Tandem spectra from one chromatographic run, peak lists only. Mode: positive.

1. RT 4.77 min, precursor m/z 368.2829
```
  ion at 247.080, 151
  ion at 247.162, 177
  ion at 271.157, 177
  ion at 282.191, 113
  ion at 323.120, 110
  ion at 327.006, 240
  ion at 351.265, 348
  ion at 368.281, 999
```

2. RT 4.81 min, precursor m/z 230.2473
```
  ion at 214.242, 52
  ion at 230.246, 999
```

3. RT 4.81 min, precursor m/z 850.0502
```
  ion at 175.987, 39
  ion at 228.921, 40
  ion at 290.278, 37
  ion at 299.929, 41
  ion at 339.935, 41
  ion at 471.973, 49
  ion at 543.976, 33
  ion at 563.969, 32
  ion at 675.978, 115
  ion at 693.988, 47
  ion at 808.004, 999
  ion at 809.012, 122
  ion at 809.999, 50
  ion at 850.052, 335
```

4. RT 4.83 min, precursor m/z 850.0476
```
  ion at 228.926, 36
  ion at 235.142, 31
  ion at 236.959, 33
  ion at 245.930, 57
  ion at 299.940, 46
  ion at 359.941, 51
  ion at 431.944, 61
  ion at 471.979, 33
  ion at 543.969, 54
  ion at 563.968, 53
  ion at 675.984, 107
  ion at 808.003, 999
  ion at 809.012, 160
  ion at 850.055, 363
```

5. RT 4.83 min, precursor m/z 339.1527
```
  ion at 97.108, 546
  ion at 98.106, 432
  ion at 99.084, 489
  ion at 121.101, 560
  ion at 169.118, 453
  ion at 180.980, 808
  ion at 208.101, 446
  ion at 215.127, 361
  ion at 216.992, 602
  ion at 226.140, 347
  ion at 292.207, 482
  ion at 293.216, 368
  ion at 311.185, 496
  ion at 337.105, 999
```

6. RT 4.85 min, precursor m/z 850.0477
```
  ion at 173.992, 62
  ion at 288.003, 45
  ion at 297.931, 73
  ion at 299.922, 77
  ion at 328.973, 42
  ion at 370.974, 53
  ion at 442.006, 39
  ion at 503.965, 41
  ion at 543.954, 60
  ion at 563.955, 116
  ion at 675.989, 184
  ion at 807.999, 999
  ion at 809.000, 158
  ion at 850.046, 394
```

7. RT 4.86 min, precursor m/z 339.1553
```
  ion at 195.101, 155
  ion at 198.996, 333
  ion at 205.118, 365
  ion at 208.111, 201
  ion at 215.126, 214
  ion at 221.031, 288
  ion at 317.996, 205
  ion at 331.206, 151
  ion at 337.104, 999
```

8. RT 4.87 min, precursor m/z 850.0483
```
  ion at 113.063, 56
  ion at 224.145, 51
  ion at 249.910, 65
  ion at 281.097, 50
  ion at 346.985, 41
  ion at 357.196, 46
  ion at 471.962, 52
  ion at 543.949, 86
  ion at 563.967, 86
  ion at 583.985, 61
  ion at 675.977, 138
  ion at 808.003, 999
  ion at 808.991, 187
  ion at 850.043, 347
```

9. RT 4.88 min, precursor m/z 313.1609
```
  ion at 99.077, 132
  ion at 149.053, 190
  ion at 191.139, 174
  ion at 193.095, 187
  ion at 193.157, 197
  ion at 197.240, 39
  ion at 262.183, 132
  ion at 270.264, 129
  ion at 277.215, 97
  ion at 294.196, 190
  ion at 313.163, 999
```

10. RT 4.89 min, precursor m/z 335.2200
```
  ion at 133.065, 373
  ion at 143.107, 387
  ion at 164.103, 520
  ion at 171.136, 302
  ion at 236.146, 464
  ion at 245.139, 436
  ion at 265.056, 338
  ion at 275.167, 513
  ion at 298.273, 528
  ion at 311.189, 478
  ion at 312.189, 548
  ion at 316.287, 999
  ion at 333.176, 464
  ion at 333.214, 450
```

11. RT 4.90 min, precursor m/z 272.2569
```
  ion at 240.241, 485
  ion at 254.249, 999
  ion at 255.194, 336
```

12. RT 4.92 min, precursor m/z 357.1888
```
  ion at 159.076, 110
  ion at 197.187, 65
  ion at 244.092, 76
  ion at 245.141, 46
  ion at 246.953, 49
  ion at 254.245, 999
  ion at 255.251, 152
  ion at 305.018, 38
  ion at 321.184, 47
  ion at 325.116, 38
  ion at 332.225, 45
  ion at 337.270, 54
  ion at 341.228, 38
  ion at 355.280, 66
```

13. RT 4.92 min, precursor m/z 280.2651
```
  ion at 94.062, 35
  ion at 140.148, 27
  ion at 205.087, 32
  ion at 222.114, 27
  ion at 248.236, 32
  ion at 249.242, 34
  ion at 250.253, 106
  ion at 251.245, 41
  ion at 260.230, 125
  ion at 262.249, 28
  ion at 263.275, 26
  ion at 269.141, 26
  ion at 278.244, 142
  ion at 280.263, 999
```

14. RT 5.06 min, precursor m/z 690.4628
```
  ion at 87.045, 115
  ion at 133.086, 87
  ion at 170.893, 88
  ion at 171.137, 870
  ion at 172.139, 100
  ion at 177.113, 95
  ion at 265.170, 80
  ion at 321.197, 149
  ion at 333.199, 97
  ion at 623.353, 83
  ion at 629.413, 80
  ion at 673.443, 111
  ion at 688.389, 88
  ion at 690.454, 999
```

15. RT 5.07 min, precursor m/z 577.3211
```
  ion at 277.215, 108
  ion at 299.151, 198
  ion at 305.178, 144
  ion at 321.120, 131
  ion at 327.209, 126
  ion at 341.203, 136
  ion at 421.224, 147
  ion at 461.249, 126
  ion at 463.260, 129
  ion at 521.351, 113
  ion at 535.404, 221
  ion at 537.440, 124
  ion at 575.306, 245
  ion at 577.327, 999
```

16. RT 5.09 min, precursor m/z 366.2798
```
  ion at 156.074, 999
  ion at 157.074, 890
  ion at 195.095, 615
  ion at 197.971, 417
  ion at 201.180, 187
  ion at 259.083, 373
  ion at 265.144, 933
  ion at 287.249, 274
  ion at 305.172, 560
  ion at 320.276, 516
  ion at 343.178, 878
  ion at 362.915, 154
```

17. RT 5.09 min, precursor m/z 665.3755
```
  ion at 97.026, 193
  ion at 142.088, 130
  ion at 221.135, 193
  ion at 235.080, 148
  ion at 263.039, 154
  ion at 275.107, 143
  ion at 298.143, 167
  ion at 304.280, 199
  ion at 407.154, 151
  ion at 443.147, 135
  ion at 485.286, 162
  ion at 629.292, 132
  ion at 633.536, 154
  ion at 665.372, 999
```

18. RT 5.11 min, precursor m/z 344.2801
```
  ion at 85.029, 66
  ion at 89.058, 67
  ion at 133.094, 40
  ion at 191.176, 63
  ion at 215.106, 67
  ion at 238.017, 45
  ion at 240.230, 214
  ion at 249.058, 75
  ion at 275.124, 83
  ion at 283.190, 67
  ion at 285.221, 116
  ion at 324.279, 46
  ion at 327.198, 80
  ion at 344.283, 999
```

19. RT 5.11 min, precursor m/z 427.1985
```
  ion at 89.061, 201
  ion at 107.069, 171
  ion at 127.114, 131
  ion at 129.068, 110
  ion at 143.032, 249
  ion at 145.047, 293
  ion at 171.134, 240
  ion at 177.118, 94
  ion at 193.118, 95
  ion at 225.006, 999
  ion at 247.229, 262
  ion at 268.156, 89
  ion at 269.029, 127
  ion at 287.046, 665
```

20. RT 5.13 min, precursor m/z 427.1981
```
  ion at 107.072, 141
  ion at 108.079, 62
  ion at 141.165, 92
  ion at 143.035, 268
  ion at 145.049, 94
  ion at 171.141, 81
  ion at 225.008, 999
  ion at 226.012, 63
  ion at 227.006, 56
  ion at 247.225, 99
  ion at 248.227, 57
  ion at 269.031, 155
  ion at 287.047, 296
  ion at 288.049, 89
```

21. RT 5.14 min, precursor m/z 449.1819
```
  ion at 131.077, 123
  ion at 221.188, 69
  ion at 228.089, 65
  ion at 261.149, 116
  ion at 274.190, 68
  ion at 289.191, 62
  ion at 323.253, 62
  ion at 351.216, 999
  ion at 352.228, 129
  ion at 353.229, 65
  ion at 369.225, 65
  ion at 426.097, 60
  ion at 447.221, 108
  ion at 449.188, 620
```

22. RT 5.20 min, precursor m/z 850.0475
```
  ion at 119.084, 41
  ion at 248.913, 35
  ion at 319.931, 38
  ion at 437.193, 203
  ion at 438.200, 55
  ion at 451.953, 39
  ion at 471.946, 35
  ion at 563.969, 55
  ion at 583.972, 42
  ion at 675.976, 71
  ion at 695.971, 37
  ion at 807.999, 999
  ion at 809.005, 183
  ion at 850.045, 325
```

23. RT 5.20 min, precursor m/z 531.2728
```
  ion at 118.086, 100
  ion at 119.085, 999
  ion at 120.088, 64
  ion at 133.064, 162
  ion at 135.078, 58
  ion at 171.128, 61
  ion at 235.145, 81
  ion at 237.160, 53
  ion at 243.098, 56
  ion at 263.129, 221
  ion at 307.118, 129
  ion at 381.201, 60
  ion at 397.202, 57
  ion at 531.279, 125
```

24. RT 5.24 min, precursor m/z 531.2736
```
  ion at 109.105, 136
  ion at 118.083, 654
  ion at 119.086, 999
  ion at 159.121, 156
  ion at 167.099, 156
  ion at 188.106, 186
  ion at 199.105, 166
  ion at 241.174, 141
  ion at 264.127, 247
  ion at 281.136, 226
  ion at 349.179, 138
  ion at 397.198, 176
  ion at 415.210, 184
  ion at 493.266, 143
```

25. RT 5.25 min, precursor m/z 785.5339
```
  ion at 159.120, 31
  ion at 195.115, 35
  ion at 198.099, 32
  ion at 268.262, 999
  ion at 269.269, 169
  ion at 371.327, 900
  ion at 372.329, 116
  ion at 448.234, 31
  ion at 783.341, 67
```

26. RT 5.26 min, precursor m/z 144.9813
```
  ion at 121.965, 999
  ion at 144.981, 996
```

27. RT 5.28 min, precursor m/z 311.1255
```
  ion at 142.939, 218
  ion at 173.119, 148
  ion at 213.157, 141
  ion at 252.177, 115
  ion at 274.177, 107
  ion at 289.261, 185
  ion at 309.167, 181
  ion at 311.126, 999
```

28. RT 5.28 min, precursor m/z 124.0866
```
  ion at 84.959, 324
  ion at 124.087, 999
```

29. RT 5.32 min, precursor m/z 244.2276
```
  ion at 97.099, 670
  ion at 115.075, 599
  ion at 121.101, 635
  ion at 181.091, 623
  ion at 206.017, 552
  ion at 227.195, 999
  ion at 228.203, 893
```

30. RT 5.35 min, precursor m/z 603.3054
```
  ion at 133.085, 300
  ion at 143.034, 320
  ion at 145.045, 377
  ion at 195.118, 296
  ion at 206.991, 205
  ion at 225.006, 999
  ion at 229.216, 300
  ion at 230.221, 277
  ion at 273.244, 358
  ion at 365.177, 246
  ion at 404.021, 250
  ion at 423.340, 315
  ion at 463.152, 706
  ion at 603.303, 551
```

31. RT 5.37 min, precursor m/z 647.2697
```
  ion at 117.094, 119
  ion at 167.033, 140
  ion at 179.005, 146
  ion at 225.007, 480
  ion at 235.142, 115
  ion at 273.245, 127
  ion at 401.108, 119
  ion at 445.331, 125
  ion at 467.353, 216
  ion at 499.339, 162
  ion at 507.181, 269
  ion at 603.283, 654
  ion at 604.288, 265
  ion at 647.268, 999
```

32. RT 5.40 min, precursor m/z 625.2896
```
  ion at 181.122, 276
  ion at 207.137, 235
  ion at 237.081, 198
  ion at 354.933, 205
  ion at 365.092, 242
  ion at 381.207, 227
  ion at 401.168, 224
  ion at 445.338, 205
  ion at 527.337, 533
  ion at 545.349, 205
  ion at 622.031, 999
  ion at 622.431, 209
  ion at 623.032, 924
  ion at 625.282, 339
```

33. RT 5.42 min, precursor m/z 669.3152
```
  ion at 95.055, 155
  ion at 295.197, 113
  ion at 346.211, 187
  ion at 353.083, 378
  ion at 355.075, 148
  ion at 413.180, 126
  ion at 471.342, 113
  ion at 489.346, 540
  ion at 490.356, 275
  ion at 571.346, 704
  ion at 572.367, 175
  ion at 589.384, 149
  ion at 629.261, 113
  ion at 669.323, 999
```

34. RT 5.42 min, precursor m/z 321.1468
```
  ion at 131.087, 171
  ion at 151.097, 180
  ion at 179.082, 343
  ion at 207.102, 142
  ion at 217.063, 189
  ion at 250.210, 49
  ion at 303.192, 75
  ion at 303.309, 102
  ion at 319.299, 552
  ion at 321.148, 999
```

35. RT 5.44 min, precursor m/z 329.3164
```
  ion at 111.051, 116
  ion at 136.084, 58
  ion at 149.066, 68
  ion at 189.172, 49
  ion at 257.186, 44
  ion at 268.225, 79
  ion at 268.266, 999
  ion at 269.279, 58
  ion at 308.219, 40
  ion at 327.198, 123
  ion at 329.319, 748
```

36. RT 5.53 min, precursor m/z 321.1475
```
  ion at 108.037, 999
  ion at 215.194, 359
  ion at 220.060, 845
  ion at 273.142, 602
  ion at 277.160, 666
  ion at 278.196, 538
  ion at 297.193, 525
  ion at 301.210, 551
  ion at 319.126, 666
```

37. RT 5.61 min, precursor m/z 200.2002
```
  ion at 199.168, 178
  ion at 200.203, 999
  ion at 200.233, 85
```

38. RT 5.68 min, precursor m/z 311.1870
```
  ion at 85.104, 890
  ion at 161.132, 157
  ion at 169.191, 145
  ion at 177.117, 181
  ion at 220.035, 184
  ion at 231.213, 151
  ion at 241.093, 154
  ion at 251.236, 175
  ion at 268.299, 202
  ion at 269.115, 245
  ion at 271.260, 145
  ion at 293.213, 999
  ion at 294.211, 293
  ion at 295.216, 157
```

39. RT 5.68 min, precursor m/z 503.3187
```
  ion at 105.059, 24
  ion at 133.083, 27
  ion at 136.124, 32
  ion at 155.105, 36
  ion at 199.173, 33
  ion at 241.093, 27
  ion at 248.185, 31
  ion at 261.192, 35
  ion at 280.233, 31
  ion at 341.214, 25
  ion at 423.072, 27
  ion at 485.294, 27
  ion at 487.336, 33
  ion at 503.317, 999
```

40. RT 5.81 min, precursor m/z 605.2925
```
  ion at 187.026, 12
  ion at 239.089, 16
  ion at 243.226, 9
  ion at 265.100, 13
  ion at 287.260, 23
  ion at 319.169, 11
  ion at 371.244, 17
  ion at 442.313, 10
  ion at 485.344, 111
  ion at 486.331, 20
  ion at 487.351, 16
  ion at 525.401, 85
  ion at 526.402, 27
  ion at 605.293, 999
```

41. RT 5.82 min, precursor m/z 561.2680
```
  ion at 125.093, 150
  ion at 133.087, 197
  ion at 147.101, 212
  ion at 241.202, 167
  ion at 243.228, 187
  ion at 244.245, 145
  ion at 281.207, 157
  ion at 309.216, 214
  ion at 327.206, 204
  ion at 392.245, 179
  ion at 481.374, 999
  ion at 482.381, 289
  ion at 559.418, 202
  ion at 561.265, 568
```

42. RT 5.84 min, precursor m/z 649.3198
```
  ion at 89.061, 34
  ion at 177.111, 31
  ion at 243.231, 56
  ion at 296.251, 40
  ion at 297.239, 176
  ion at 298.243, 31
  ion at 411.169, 34
  ion at 416.273, 33
  ion at 529.366, 82
  ion at 548.384, 31
  ion at 569.418, 140
  ion at 570.426, 92
  ion at 647.427, 64
  ion at 649.320, 999
```

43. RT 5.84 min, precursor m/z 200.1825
```
  ion at 112.075, 999
  ion at 128.102, 139
  ion at 157.138, 708
  ion at 181.158, 569
  ion at 182.154, 518
  ion at 183.107, 556
```

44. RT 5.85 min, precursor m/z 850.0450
```
  ion at 184.068, 30
  ion at 185.950, 31
  ion at 236.964, 44
  ion at 319.925, 33
  ion at 451.950, 64
  ion at 471.954, 35
  ion at 543.955, 35
  ion at 563.975, 48
  ion at 564.943, 39
  ion at 675.981, 172
  ion at 768.511, 35
  ion at 808.000, 999
  ion at 809.001, 133
  ion at 850.044, 201
```

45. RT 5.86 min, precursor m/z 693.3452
```
  ion at 177.115, 102
  ion at 221.135, 45
  ion at 339.139, 41
  ion at 341.263, 51
  ion at 365.306, 41
  ion at 399.199, 76
  ion at 400.180, 51
  ion at 573.396, 157
  ion at 574.398, 88
  ion at 593.416, 43
  ion at 594.429, 58
  ion at 613.454, 159
  ion at 614.452, 90
  ion at 693.346, 999
```

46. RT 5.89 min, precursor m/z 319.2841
```
  ion at 85.105, 387
  ion at 89.057, 547
  ion at 99.115, 371
  ion at 113.131, 228
  ion at 133.083, 382
  ion at 151.098, 931
  ion at 152.098, 255
  ion at 169.207, 188
  ion at 260.161, 43
  ion at 273.191, 50
  ion at 274.182, 224
  ion at 303.232, 45
  ion at 317.213, 104
  ion at 319.287, 999
```

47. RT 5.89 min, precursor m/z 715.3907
```
  ion at 199.097, 194
  ion at 296.298, 401
  ion at 297.247, 365
  ion at 341.266, 419
  ion at 342.270, 356
  ion at 381.164, 547
  ion at 382.147, 206
  ion at 443.208, 434
  ion at 635.376, 224
  ion at 635.434, 999
  ion at 636.436, 461
  ion at 637.427, 194
  ion at 637.467, 215
  ion at 713.393, 227
```

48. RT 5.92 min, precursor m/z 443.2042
```
  ion at 127.146, 43
  ion at 138.135, 55
  ion at 195.126, 246
  ion at 203.202, 51
  ion at 230.221, 50
  ion at 237.995, 61
  ion at 257.249, 68
  ion at 363.255, 43
  ion at 363.310, 999
  ion at 364.315, 274
  ion at 365.329, 59
  ion at 424.328, 49
  ion at 441.370, 78
  ion at 443.208, 759
```

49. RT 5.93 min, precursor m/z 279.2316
```
  ion at 95.083, 210
  ion at 109.098, 91
  ion at 111.124, 129
  ion at 115.077, 139
  ion at 123.112, 163
  ion at 137.127, 222
  ion at 143.108, 90
  ion at 159.114, 104
  ion at 187.148, 94
  ion at 205.160, 94
  ion at 209.152, 104
  ion at 215.150, 146
  ion at 223.167, 193
  ion at 279.235, 999
```

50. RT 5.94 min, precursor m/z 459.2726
```
  ion at 99.115, 87
  ion at 133.094, 94
  ion at 151.102, 226
  ion at 173.029, 96
  ion at 187.096, 97
  ion at 195.131, 129
  ion at 319.284, 739
  ion at 320.295, 118
  ion at 353.157, 96
  ion at 363.309, 999
  ion at 364.314, 253
  ion at 380.340, 171
  ion at 381.324, 90
  ion at 394.176, 112
```

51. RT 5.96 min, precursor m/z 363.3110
```
  ion at 86.107, 338
  ion at 91.080, 375
  ion at 107.072, 404
  ion at 129.093, 353
  ion at 133.086, 338
  ion at 155.102, 338
  ion at 181.197, 397
  ion at 195.123, 999
  ion at 196.130, 353
  ion at 212.183, 433
  ion at 259.167, 492
  ion at 263.218, 477
  ion at 321.162, 353
  ion at 361.236, 448
```

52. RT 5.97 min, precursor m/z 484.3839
```
  ion at 89.058, 114
  ion at 99.119, 63
  ion at 133.082, 212
  ion at 177.112, 227
  ion at 196.133, 60
  ion at 229.215, 59
  ion at 288.265, 53
  ion at 305.224, 76
  ion at 327.198, 54
  ion at 467.357, 672
  ion at 468.372, 194
  ion at 481.208, 67
  ion at 482.257, 62
  ion at 484.379, 999
```

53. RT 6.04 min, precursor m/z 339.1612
```
  ion at 107.082, 195
  ion at 115.039, 50
  ion at 128.072, 159
  ion at 133.065, 290
  ion at 145.102, 126
  ion at 189.164, 209
  ion at 261.221, 106
  ion at 275.202, 198
  ion at 281.066, 198
  ion at 298.280, 95
  ion at 321.278, 151
  ion at 337.194, 151
  ion at 339.158, 999
```

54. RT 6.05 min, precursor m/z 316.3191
```
  ion at 149.061, 121
  ion at 213.115, 92
  ion at 254.248, 135
  ion at 255.223, 56
  ion at 268.304, 63
  ion at 281.296, 71
  ion at 298.306, 84
  ion at 298.724, 48
  ion at 299.316, 90
  ion at 314.180, 27
  ion at 316.323, 999
```

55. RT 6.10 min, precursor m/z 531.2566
```
  ion at 89.057, 70
  ion at 115.076, 26
  ion at 133.089, 25
  ion at 178.115, 47
  ion at 254.140, 31
  ion at 283.170, 30
  ion at 354.188, 26
  ion at 393.247, 27
  ion at 411.309, 77
  ion at 427.293, 28
  ion at 451.282, 45
  ion at 451.363, 223
  ion at 452.361, 46
  ion at 531.256, 999
```

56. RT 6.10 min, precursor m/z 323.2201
```
  ion at 109.100, 93
  ion at 233.193, 108
  ion at 265.254, 51
  ion at 321.237, 128
  ion at 323.217, 999
```

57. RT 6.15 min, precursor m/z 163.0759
```
  ion at 105.032, 536
  ion at 163.074, 999
```

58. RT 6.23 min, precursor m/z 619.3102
```
  ion at 89.062, 20
  ion at 133.086, 37
  ion at 177.110, 21
  ion at 221.135, 29
  ion at 283.107, 21
  ion at 286.278, 20
  ion at 321.230, 24
  ion at 345.300, 19
  ion at 371.223, 34
  ion at 499.353, 94
  ion at 539.419, 340
  ion at 540.000, 24
  ion at 540.418, 80
  ion at 619.311, 999
```

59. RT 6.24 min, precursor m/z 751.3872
```
  ion at 97.066, 10
  ion at 133.088, 11
  ion at 283.113, 11
  ion at 363.252, 10
  ion at 593.321, 9
  ion at 626.301, 9
  ion at 631.435, 103
  ion at 632.449, 34
  ion at 633.439, 13
  ion at 649.451, 18
  ion at 650.451, 42
  ion at 651.458, 51
  ion at 671.501, 10
  ion at 751.387, 999
```

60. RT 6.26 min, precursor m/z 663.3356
```
  ion at 89.059, 20
  ion at 133.084, 15
  ion at 177.107, 19
  ion at 239.087, 23
  ion at 281.242, 14
  ion at 301.279, 17
  ion at 309.192, 15
  ion at 355.172, 14
  ion at 543.385, 97
  ion at 544.397, 32
  ion at 545.388, 31
  ion at 583.440, 159
  ion at 584.451, 42
  ion at 663.337, 999
```

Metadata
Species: Homo sapiens
Mass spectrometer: maXis
Preparation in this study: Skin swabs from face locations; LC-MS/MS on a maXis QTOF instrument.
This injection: time: day 14, 0 hours after use; treatment: Colgate facial cleanser; material: facial skin swab
Study: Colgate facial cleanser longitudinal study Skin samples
